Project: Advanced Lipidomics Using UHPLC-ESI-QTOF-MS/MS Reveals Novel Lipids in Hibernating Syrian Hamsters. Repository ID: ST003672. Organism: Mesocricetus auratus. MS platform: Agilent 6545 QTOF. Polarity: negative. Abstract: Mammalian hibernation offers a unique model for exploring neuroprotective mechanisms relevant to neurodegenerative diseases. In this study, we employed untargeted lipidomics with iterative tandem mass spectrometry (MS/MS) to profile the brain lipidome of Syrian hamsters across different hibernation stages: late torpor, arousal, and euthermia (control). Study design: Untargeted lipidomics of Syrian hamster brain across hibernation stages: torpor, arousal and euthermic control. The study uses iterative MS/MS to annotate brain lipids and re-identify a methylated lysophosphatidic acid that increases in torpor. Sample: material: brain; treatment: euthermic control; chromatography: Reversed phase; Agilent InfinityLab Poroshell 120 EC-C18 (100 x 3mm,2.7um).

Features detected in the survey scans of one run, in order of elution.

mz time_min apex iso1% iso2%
282.157 3.28 1.0e3 - -
587.195 3.28 1.0e3 41 -
388.249 3.28 9.8e2 - -
530.324 3.28 9.7e2 38 -
393.251 3.28 9.3e2 - -
485.247 3.28 1.9e3 - -
483.210 3.28 1.2e3 - -
439.238 3.28 1.1e3 - -
635.502 3.30 1.7e3 51 -
463.326 3.30 1.3e3 - -
413.267 3.31 6.8e3 26 7
495.270 3.31 2.3e3 25 -
606.546 3.32 7.2e3 47 15
429.247 3.32 2.2e3 29 74
577.273 3.32 1.0e3 54 -
102.974 3.32 9.8e2 - -
431.316 3.33 2.5e3 30 -
656.562 3.33 1.8e3 59 -
324.290 3.34 6.0e3 26 -
457.317 3.34 9.9e2 38 -
480.311 3.35 6.7e3 29 -
562.312 3.35 1.3e3 - -
360.267 3.38 1.2e3 - -
611.525 3.38 4.7e3 45 -
613.540 3.39 4.8e3 37 -
585.509 3.39 4.5e3 49 13
375.272 3.39 4.2e3 29 35
395.278 3.39 2.1e3 - -
441.279 3.39 2.1e3 - -
423.270 3.39 1.8e3 33 -
626.381 3.39 1.0e3 - -
228.938 3.39 9.3e2 - -
397.274 3.40 2.5e3 - -
439.306 3.40 1.2e3 - -
396.279 3.40 9.7e2 - -
599.525 3.41 1.9e3 59 -
401.301 3.41 1.5e3 27 -
434.327 3.42 5.7e3 33 -
546.319 3.42 1.8e3 34 -
564.330 3.42 9.1e2 - -
596.356 3.43 2.2e3 43 -
463.306 3.43 1.9e3 29 -
530.324 3.43 9.7e2 - -
151.995 3.43 2.4e3 - -
556.340 3.43 1.0e3 36 33
521.275 3.43 9.3e2 - -
316.264 3.44 3.2e3 26 -
828.386 3.44 1.1e3 - -
664.380 3.45 5.5e3 33 -
746.383 3.45 2.7e3 36 -
1006.009 3.45 9.4e2 - -
319.263 3.46 2.6e3 35 -
519.285 3.46 1.2e3 33 -
471.333 3.47 6.6e3 35 7
588.327 3.47 4.3e3 31 -
670.330 3.47 2.6e3 34 -
752.333 3.47 1.1e3 49 -
610.372 3.48 1.3e3 41 -
403.316 3.48 1.2e3 30 -
321.242 3.48 1.0e3 - -
398.265 3.52 8.0e3 - -
471.277 3.52 2.0e3 33 -
667.532 3.53 3.6e3 43 -
293.177 3.53 2.8e3 - -
265.147 3.53 2.1e3 - -
614.544 3.53 1.9e3 - -
626.382 3.53 1.4e3 45 -
459.237 3.53 9.7e2 48 -
305.215 3.53 7.7e3 20 -
395.279 3.53 7.5e3 - -
413.234 3.53 6.8e3 28 9
585.509 3.53 6.8e3 38 10
726.318 3.53 4.6e3 36 11
396.279 3.53 4.5e3 - -
707.544 3.53 3.8e3 44 12
319.231 3.53 3.1e3 22 -
808.321 3.53 2.3e3 41 -
355.268 3.53 2.2e3 25 -
659.546 3.53 1.9e3 40 -
394.282 3.53 1.9e3 - -
351.251 3.53 1.8e3 - -
687.539 3.53 1.6e3 42 -
588.312 3.53 1.4e3 - -
983.606 3.53 1.4e3 46 -
961.626 3.53 1.3e3 71 -
502.290 3.53 1.3e3 - -
578.285 3.53 1.2e3 - -
748.300 3.53 1.2e3 - -
410.280 3.53 1.1e3 - -
327.290 3.53 9.6e2 - -
329.268 3.53 9.5e2 - -
706.548 3.53 9.4e2 - -
391.232 3.54 5.3e3 27 8
409.243 3.54 4.2e3 28 33
374.275 3.54 3.4e3 - -
441.277 3.54 2.5e3 - -
1024.041 3.54 2.3e3 - -
297.152 3.54 2.1e3 - -
340.203 3.54 1.7e3 - -
666.297 3.54 1.6e3 38 -
325.274 3.54 1.5e3 29 -
421.277 3.54 1.3e3 - -
309.172 3.54 1.1e3 - -
803.433 3.54 9.4e2 42 -
981.517 3.54 9.3e2 - -
613.540 3.55 4.3e3 - -
422.274 3.55 3.9e3 - -
608.393 3.55 3.2e3 33 -
449.257 3.55 2.0e3 - -
440.284 3.55 1.1e3 - -
531.268 3.55 1.0e3 - -
413.291 3.56 2.5e3 34 -
527.358 3.56 1.1e3 - -
435.287 3.57 5.6e3 30 9
410.327 3.57 1.1e3 - -
439.305 3.57 1.5e3 - -
556.340 3.58 1.3e3 38 -
475.340 3.59 9.9e2 - -
886.509 3.59 9.7e2 - -
373.307 3.60 3.7e3 27 -
143.991 3.61 1.4e3 - -
491.337 3.62 1.3e3 42 -
670.330 3.63 1.5e3 30 -
397.294 3.63 1.3e3 - -
588.327 3.64 2.0e3 44 -
158.938 3.64 1.0e3 - -
592.361 3.66 1.4e3 32 -
375.291 3.68 2.7e3 27 -
391.262 3.68 1.6e3 28 49
424.306 3.68 1.5e3 - -
449.286 3.68 1.3e3 24 -
611.525 3.68 1.0e3 - -
639.556 3.68 9.2e2 44 -
606.377 3.69 1.0e3 - -
715.973 3.70 1.8e3 - -
532.340 3.71 1.8e3 31 -
242.176 3.71 1.5e3 - -
630.377 3.72 3.0e3 40 -
493.353 3.73 1.5e3 31 -
1006.009 3.74 1.1e3 - -
399.322 3.75 1.7e3 33 -
844.497 3.80 1.0e3 - -
475.341 3.82 1.2e3 32 -
519.291 3.82 1.5e3 - -
110.007 3.85 1.2e3 - -
644.392 3.86 2.5e3 35 -
111.004 3.86 2.4e3 - -
468.282 3.86 2.4e3 - -
532.340 3.86 9.3e2 43 -
518.298 3.87 9.4e2 - -
515.351 3.87 9.3e2 - -
628.320 3.87 2.0e3 39 -
710.322 3.87 1.0e3 44 -
546.317 3.88 3.2e3 33 -
441.321 3.88 1.5e3 - -
102.973 3.88 1.1e3 - -
160.934 3.88 9.3e2 - -
176.948 3.89 1.0e3 - -
950.531 3.89 9.3e2 58 -
826.487 3.89 9.0e2 58 -
511.016 3.91 1.5e3 - -
157.122 3.91 1.4e3 - -
931.518 3.91 1.1e3 73 -
242.175 3.92 2.6e3 - -
321.279 3.92 2.1e3 26 -
593.019 3.92 1.2e3 - -
363.290 3.93 2.9e3 26 -
437.286 3.93 1.3e3 - -
411.286 3.94 9.0e2 - -
691.553 3.97 7.2e3 60 23
368.241 3.97 3.5e3 25 -
487.261 3.97 2.2e3 26 32
405.259 3.97 1.9e3 - -
862.508 3.97 1.5e3 - -
323.256 3.97 1.1e3 - -
753.523 3.97 5.5e3 54 12
1204.265 3.97 5.1e3 43 9
689.557 3.97 4.4e3 54 -
391.261 3.97 3.8e3 26 -
835.526 3.97 3.3e3 55 -
349.273 3.97 2.7e3 22 -
917.529 3.97 1.8e3 54 23
473.265 3.97 1.7e3 - -
569.266 3.97 1.6e3 34 60
977.773 3.97 1.4e3 53 35
1059.776 3.97 1.3e3 59 -
719.618 3.97 1.3e3 43 -
423.226 3.97 1.1e3 - -
490.329 3.97 1.0e3 51 -
895.770 3.97 9.9e2 - -
367.246 3.97 9.9e2 - -
485.225 3.97 9.4e2 - -
875.519 3.97 9.4e2 68 -
495.334 3.97 9.1e2 - -
703.573 3.98 5.9e3 50 19
495.368 3.98 3.3e3 38 -
509.432 3.98 3.0e3 35 -
479.373 3.98 2.1e3 48 -
393.267 3.98 1.8e3 32 66
555.260 3.98 1.7e3 34 -
341.222 3.98 1.6e3 - -
622.516 3.98 1.4e3 31 -
852.502 3.98 1.2e3 - -
793.515 3.98 1.1e3 64 41
651.268 3.98 1.1e3 - -
959.515 3.98 9.9e2 46 -
711.512 3.98 9.8e2 47 -
637.271 3.98 9.7e2 - -
408.284 3.98 9.3e2 - -
284.172 3.98 9.2e2 - -
611.276 3.99 5.3e3 26 -
379.252 3.99 4.2e3 - -
421.298 3.99 2.6e3 27 68
433.331 3.99 1.8e3 - -
717.603 3.99 1.0e3 63 -
731.604 3.99 9.7e2 - -
493.350 4.00 2.9e3 34 -
693.278 4.00 2.1e3 36 -
735.266 4.00 1.2e3 31 -
614.382 4.00 9.3e2 - -
475.341 4.00 9.0e2 - -
610.577 4.01 5.1e3 64 15
949.528 4.02 1.4e3 - -
407.281 4.02 2.7e3 - -
828.502 4.03 1.6e3 57 -
318.280 4.04 2.0e3 29 -
468.281 4.06 3.0e3 - -
413.306 4.06 1.2e3 - -
228.938 4.07 1.2e3 - -
715.573 4.08 1.3e3 - -
407.268 4.09 5.2e3 25 -
473.286 4.09 3.9e3 27 -
369.300 4.09 2.7e3 - -
717.569 4.09 2.7e3 47 19
555.288 4.09 2.5e3 30 14
383.316 4.09 2.3e3 - -
729.589 4.09 1.6e3 55 35
375.289 4.09 1.3e3 - -
405.272 4.09 1.3e3 - -
619.566 4.09 1.2e3 55 -
394.258 4.09 1.0e3 - -
716.575 4.09 1.0e3 - -
942.005 4.09 9.6e2 - -
491.358 4.10 3.5e3 33 -
637.292 4.10 1.7e3 28 -
417.277 4.10 1.0e3 36 -
535.447 4.10 9.1e2 - -
466.309 4.11 4.9e3 - -
412.343 4.12 5.0e3 33 -
508.343 4.12 2.0e3 47 -
517.298 4.14 1.5e3 - -
265.253 4.15 5.0e3 18 -
623.561 4.15 1.7e3 42 -
433.290 4.15 1.4e3 - -
595.530 4.15 1.1e3 59 -
401.250 4.15 9.4e2 - -
375.267 4.16 2.6e3 27 33
385.293 4.16 1.3e3 - -
339.290 4.16 1.0e3 - -
667.587 4.18 3.8e3 49 16
419.262 4.18 2.0e3 39 -
403.304 4.19 5.4e3 34 43
534.356 4.19 4.4e3 36 10
423.310 4.19 3.6e3 - -
425.306 4.19 2.9e3 23 -
437.273 4.19 2.1e3 32 21
424.311 4.19 1.8e3 - -
477.288 4.19 1.4e3 37 -
616.359 4.19 1.0e3 - -
415.308 4.21 1.3e3 - -
684.423 4.22 9.3e2 - -
494.356 4.23 1.8e3 - -
465.357 4.23 1.4e3 - -
355.321 4.24 3.2e3 29 -
889.509 4.24 1.1e3 71 -
475.342 4.25 7.3e3 32 -
297.279 4.25 5.3e3 23 -
146.967 4.25 1.3e3 - -
493.353 4.26 4.8e3 - -
147.004 4.26 2.0e3 - -
521.275 4.26 1.8e3 39 -
149.978 4.26 1.7e3 - -
381.337 4.27 3.4e3 29 -
469.307 4.28 3.8e3 - -
515.358 4.28 9.7e2 - -
379.313 4.29 1.9e3 - -
385.310 4.29 1.3e3 - -
427.017 4.29 1.2e3 - -
452.304 4.30 1.8e3 - -
345.014 4.30 1.2e3 - -
717.009 4.30 9.5e2 - -
437.274 4.31 7.0e3 - -
297.152 4.31 5.5e3 19 -
812.507 4.31 3.8e3 44 -
347.010 4.31 3.3e3 - -
763.608 4.31 2.9e3 44 -
422.314 4.31 2.8e3 - -
469.026 4.31 2.8e3 20 -
439.270 4.31 2.8e3 36 -
915.522 4.31 2.3e3 40 25
418.214 4.31 2.1e3 - -
715.608 4.31 1.7e3 50 -
675.021 4.31 1.4e3 - -
508.353 4.31 1.4e3 42 -
786.492 4.31 1.4e3 60 -
282.956 4.31 1.3e3 - -
461.271 4.31 1.3e3 35 43
492.971 4.31 1.1e3 - -
810.492 4.31 9.8e2 - -
400.308 4.31 9.5e2 - -
852.503 4.31 9.3e2 - -
574.974 4.31 9.1e2 - -
424.310 4.32 6.9e3 - -
319.231 4.32 6.2e3 17 -
402.307 4.32 5.5e3 - -
722.598 4.32 4.4e3 - -
293.177 4.32 4.0e3 23 -
468.281 4.32 3.9e3 - -
387.025 4.32 3.8e3 14 -
511.016 4.32 3.7e3 17 -
265.147 4.32 3.6e3 14 -
743.601 4.32 3.3e3 45 -
305.022 4.32 3.0e3 - -
593.019 4.32 2.7e3 16 -
836.507 4.32 2.6e3 41 -
383.303 4.32 2.4e3 - -
223.019 4.32 2.3e3 - -
431.335 4.32 2.1e3 27 -
854.518 4.32 2.1e3 49 -
759.560 4.32 1.9e3 60 -
796.512 4.32 1.9e3 58 -
123.968 4.32 1.8e3 - -
899.526 4.32 1.7e3 50 -
487.267 4.32 1.7e3 - -
457.226 4.32 1.6e3 39 -
846.513 4.32 1.6e3 61 32
838.522 4.32 1.6e3 - -
306.996 4.32 1.2e3 - -
445.314 4.32 1.1e3 - -
856.531 4.32 1.1e3 65 -
742.603 4.32 1.0e3 - -
798.525 4.32 9.1e2 52 -
429.013 4.32 1.8e3 - -
309.173 4.32 1.5e3 - -
182.970 4.32 1.4e3 - -
183.005 4.32 1.4e3 - -
683.582 4.32 1.4e3 53 -
551.012 4.32 1.3e3 - -
560.371 4.32 1.1e3 - -
485.307 4.32 1.0e3 - -
780.517 4.32 9.3e2 49 -
451.302 4.33 5.6e3 - -
420.266 4.33 2.3e3 30 -
431.317 4.33 2.2e3 27 -
534.356 4.33 2.1e3 37 -
364.959 4.33 1.2e3 - -
446.963 4.33 9.6e2 - -
477.288 4.34 3.0e3 47 -
450.305 4.34 2.6e3 - -
449.309 4.34 1.1e3 - -
101.933 4.35 3.0e3 - -
438.276 4.35 2.0e3 - -
477.357 4.37 2.4e3 31 -
451.333 4.37 1.8e3 39 -
401.338 4.38 3.3e3 32 -
383.315 4.38 2.1e3 - -
655.587 4.38 2.0e3 54 -
460.329 4.39 4.4e3 - -
495.368 4.39 2.8e3 38 -
115.920 4.40 1.7e3 - -
703.572 4.41 1.1e3 - -
455.278 4.42 1.5e3 36 -
511.348 4.42 4.1e3 - -
691.553 4.42 1.2e3 48 -
510.341 4.43 1.5e3 - -
465.355 4.45 1.5e3 38 -
899.525 4.47 1.2e3 - -
840.536 4.48 1.3e3 - -
310.275 4.49 2.0e3 - -
413.326 4.49 9.0e2 - -
830.518 4.52 2.3e3 54 -
317.284 4.53 1.1e3 - -
158.938 4.53 1.1e3 - -
431.337 4.54 5.4e3 32 9
352.998 4.54 1.1e3 - -
1073.009 4.54 1.0e3 58 -
361.310 4.55 7.3e3 25 -
1062.018 4.55 1.5e3 108 -
469.352 4.57 1.6e3 38 -
1073.511 4.57 1.0e3 - -
521.274 4.57 3.1e3 - -
369.336 4.57 1.7e3 33 -
172.830 4.57 1.1e3 - -
543.383 4.58 4.2e3 35 15
477.357 4.58 2.8e3 34 -
606.378 4.58 1.6e3 51 -
146.967 4.58 1.4e3 - -
629.399 4.58 1.2e3 46 -
493.349 4.58 9.7e2 - -
397.331 4.60 4.3e3 37 9
